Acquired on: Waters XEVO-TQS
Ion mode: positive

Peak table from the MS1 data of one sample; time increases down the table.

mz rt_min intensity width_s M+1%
760.875 12.03 9.4e6 12 -
799.215 12.05 1.1e7 13 -
760.747 12.07 1.2e7 26 -
535.437 12.12 1.1e7 31 -
760.811 12.12 1.1e7 14 -
613.081 12.14 9.6e6 11 -
90.839 12.17 1.1e7 21 -
305.756 12.17 1.1e7 12 -
613.017 12.19 1.2e7 13 -
760.619 12.19 1.0e7 14 -
799.855 12.19 9.7e6 7 -
401.907 12.22 1.1e7 12 -
460.352 12.24 1.2e7 26 -
402.548 12.24 1.2e7 20 -
761.003 12.24 9.5e6 13 -
387.760 12.28 1.0e7 14 -
325.857 12.40 1.2e7 86 -
516.682 12.40 1.1e7 19 -
90.903 12.40 1.1e7 20 -
460.480 12.44 1.2e7 41 -
760.811 12.45 1.1e7 16 -
750.570 12.49 1.1e7 21 -
570.707 12.52 1.1e7 10 -
761.067 12.54 1.2e7 37 -
536.973 12.61 1.1e7 16 -
612.505 12.65 1.2e7 32 -
90.839 12.65 1.1e7 10 -
537.165 12.70 1.2e7 10 -
180.919 12.70 1.0e7 8 -
834.226 12.72 1.2e7 80 -
750.762 12.72 1.1e7 23 -
760.619 12.74 1.2e7 61 -
834.290 12.74 1.2e7 34 -
516.682 12.77 1.0e7 5 -
325.857 12.79 1.2e7 98 -
460.095 12.79 1.2e7 95 -
305.820 12.81 9.9e6 4 -
570.707 12.86 1.0e7 5 -
536.973 12.93 1.0e7 6 -
536.461 12.93 9.9e6 5 -
